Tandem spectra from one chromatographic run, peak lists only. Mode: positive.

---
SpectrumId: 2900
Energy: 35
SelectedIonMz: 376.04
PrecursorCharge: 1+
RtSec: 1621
mz_values: [307.94]
intensity_values: [100]

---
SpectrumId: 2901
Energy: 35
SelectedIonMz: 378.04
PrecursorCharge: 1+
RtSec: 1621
mz_values: [309.97]
intensity_values: [100]

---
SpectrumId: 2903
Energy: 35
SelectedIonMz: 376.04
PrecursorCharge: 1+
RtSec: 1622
mz_values: [307.97]
intensity_values: [100]

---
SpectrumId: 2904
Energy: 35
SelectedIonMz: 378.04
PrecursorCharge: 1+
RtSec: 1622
mz_values: [309.97]
intensity_values: [100]

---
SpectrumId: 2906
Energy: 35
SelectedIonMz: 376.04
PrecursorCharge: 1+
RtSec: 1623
mz_values: [307.95]
intensity_values: [100]

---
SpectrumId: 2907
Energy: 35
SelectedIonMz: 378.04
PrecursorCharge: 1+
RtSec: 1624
mz_values: [309.97]
intensity_values: [100]

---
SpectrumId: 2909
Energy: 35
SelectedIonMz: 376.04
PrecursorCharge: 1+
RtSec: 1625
mz_values: [307.95]
intensity_values: [100]

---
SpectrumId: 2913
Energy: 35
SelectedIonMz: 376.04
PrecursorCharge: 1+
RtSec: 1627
mz_values: [307.98]
intensity_values: [100]

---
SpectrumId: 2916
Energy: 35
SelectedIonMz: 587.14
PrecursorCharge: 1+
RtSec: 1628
mz_values: [569.13, 551.14, 527.15, 497.15]
intensity_values: [100, 13, 4, 4]

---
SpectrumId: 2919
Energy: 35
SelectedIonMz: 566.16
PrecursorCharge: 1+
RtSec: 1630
mz_values: [548.09, 530.07, 512.09, 428.21, 500.26, 482.05, 446.17, 427.22, 458.24]
intensity_values: [100, 48, 27, 24, 20, 9, 7, 6, 5]

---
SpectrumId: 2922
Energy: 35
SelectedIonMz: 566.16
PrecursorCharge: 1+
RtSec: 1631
mz_values: [548.07, 530.10, 512.10, 428.15, 500.10, 482.13, 446.21, 427.22, 458.13, 470.24]
intensity_values: [100, 46, 25, 22, 21, 9, 6, 5, 5, 4]

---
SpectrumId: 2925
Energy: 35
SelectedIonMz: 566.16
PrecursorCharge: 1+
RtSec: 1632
mz_values: [548.10, 530.09, 512.10, 428.13, 500.13, 482.11, 446.14, 458.15, 470.24, 427.17]
intensity_values: [100, 45, 23, 20, 19, 9, 7, 5, 5, 4]

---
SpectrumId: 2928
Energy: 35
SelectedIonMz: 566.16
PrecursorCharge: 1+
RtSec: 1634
mz_values: [548.11, 530.07, 512.11, 500.10, 428.14, 482.20, 446.23, 458.14, 470.24, 427.25]
intensity_values: [100, 44, 23, 21, 19, 8, 6, 6, 5, 5]

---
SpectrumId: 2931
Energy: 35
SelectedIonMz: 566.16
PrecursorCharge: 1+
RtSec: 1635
mz_values: [548.10, 530.10, 512.11, 500.14, 428.23, 482.16, 446.19, 458.11, 470.18, 427.17]
intensity_values: [100, 43, 24, 21, 20, 8, 7, 6, 5, 4]

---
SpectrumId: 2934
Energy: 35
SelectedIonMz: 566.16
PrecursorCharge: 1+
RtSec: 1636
mz_values: [548.08, 530.07, 512.08, 500.09, 428.08, 482.09, 446.21, 458.20, 470.22, 427.09]
intensity_values: [100, 41, 21, 20, 19, 9, 6, 6, 5, 4]

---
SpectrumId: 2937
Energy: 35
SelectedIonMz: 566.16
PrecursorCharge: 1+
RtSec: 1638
mz_values: [548.08, 530.12, 500.06, 512.09, 428.16, 482.15, 446.13, 458.24, 470.23, 427.15]
intensity_values: [100, 40, 21, 21, 19, 8, 7, 6, 4, 4]

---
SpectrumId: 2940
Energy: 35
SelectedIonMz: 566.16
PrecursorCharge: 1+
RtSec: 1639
mz_values: [548.08, 530.10, 512.07, 500.06, 428.14, 482.24, 446.14, 427.22, 458.24, 470.27]
intensity_values: [100, 39, 23, 20, 17, 8, 7, 6, 5, 4]

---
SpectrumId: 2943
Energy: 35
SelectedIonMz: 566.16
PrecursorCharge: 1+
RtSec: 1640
mz_values: [548.12, 530.09, 512.10, 428.20, 500.23, 482.08, 446.20, 470.18, 458.19]
intensity_values: [100, 42, 24, 20, 18, 9, 7, 5, 5]

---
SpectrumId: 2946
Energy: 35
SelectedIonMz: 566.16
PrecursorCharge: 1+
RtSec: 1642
mz_values: [548.11, 530.07, 512.10, 500.08, 428.12, 482.24, 446.24, 458.13, 427.22, 470.15]
intensity_values: [100, 44, 24, 21, 19, 8, 7, 6, 5, 5]

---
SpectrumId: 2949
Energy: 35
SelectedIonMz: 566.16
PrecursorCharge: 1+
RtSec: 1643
mz_values: [548.09, 530.09, 512.10, 428.15, 500.23, 482.21, 446.10, 458.12, 427.23, 470.14]
intensity_values: [100, 44, 24, 20, 19, 9, 7, 6, 5, 5]

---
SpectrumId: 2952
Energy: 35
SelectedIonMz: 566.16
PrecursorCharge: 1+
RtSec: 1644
mz_values: [548.12, 530.07, 512.10, 500.14, 428.12, 482.23, 446.13, 458.20, 427.13, 470.23]
intensity_values: [100, 44, 25, 23, 21, 9, 7, 6, 5, 4]

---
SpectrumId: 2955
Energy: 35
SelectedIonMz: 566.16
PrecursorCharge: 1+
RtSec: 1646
mz_values: [548.07, 530.10, 512.14, 428.15, 500.05, 482.24, 446.19, 458.13, 470.16, 427.16]
intensity_values: [100, 46, 26, 22, 20, 9, 7, 5, 4, 4]

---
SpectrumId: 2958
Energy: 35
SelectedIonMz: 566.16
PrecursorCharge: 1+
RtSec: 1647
mz_values: [548.09, 530.07, 512.10, 428.15, 500.22, 482.13, 446.13, 458.12, 427.17, 470.13]
intensity_values: [100, 44, 25, 24, 19, 8, 8, 5, 5, 4]

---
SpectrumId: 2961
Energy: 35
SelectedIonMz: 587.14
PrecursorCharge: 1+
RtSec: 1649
mz_values: [569.17, 551.15, 497.15, 527.21]
intensity_values: [100, 12, 4, 4]

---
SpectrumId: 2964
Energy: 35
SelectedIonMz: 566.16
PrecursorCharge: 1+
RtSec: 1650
mz_values: [548.09, 530.09, 512.08, 428.14, 500.06, 482.15, 446.23, 427.28, 470.08, 458.24]
intensity_values: [100, 48, 27, 23, 21, 9, 7, 6, 5, 5]

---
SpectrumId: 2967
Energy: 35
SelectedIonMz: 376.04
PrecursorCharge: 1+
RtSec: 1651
mz_values: [307.96]
intensity_values: [100]

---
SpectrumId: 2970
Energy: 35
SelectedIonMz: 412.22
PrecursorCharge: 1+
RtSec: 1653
mz_values: [294.98, 263.03, 258.99, 277.07, 233.13, 162.96, 241.09, 394.65, 216.94, 215.23]
intensity_values: [100, 53, 51, 16, 16, 11, 10, 10, 9, 9]

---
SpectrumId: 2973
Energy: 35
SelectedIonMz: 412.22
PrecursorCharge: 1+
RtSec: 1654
mz_values: [294.91, 263.09, 258.91, 276.96, 233.14, 240.92, 394.79, 163.10, 216.92, 215.16]
intensity_values: [100, 51, 48, 18, 15, 10, 10, 9, 9, 8]

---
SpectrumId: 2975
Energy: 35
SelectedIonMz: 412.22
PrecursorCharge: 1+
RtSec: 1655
mz_values: [294.95, 259.01, 263.02, 276.89, 233.18, 163.02, 241.00, 245.20, 394.61, 217.06]
intensity_values: [100, 50, 50, 19, 15, 11, 11, 10, 10, 10]

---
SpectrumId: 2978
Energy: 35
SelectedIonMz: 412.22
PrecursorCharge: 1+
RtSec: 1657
mz_values: [294.91, 263.03, 258.94, 233.10, 277.10, 163.04, 240.95, 216.93, 245.16, 394.87]
intensity_values: [100, 47, 45, 14, 12, 10, 9, 8, 8, 7]

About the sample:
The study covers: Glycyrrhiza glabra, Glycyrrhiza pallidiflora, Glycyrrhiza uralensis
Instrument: LTQ-FT (Thermo Fisher Scientific)
Run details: organism: Glycyrrhiza pallidiflora; tissue: leaf; isolate: KDRI2022_SE34_GP0001
Title: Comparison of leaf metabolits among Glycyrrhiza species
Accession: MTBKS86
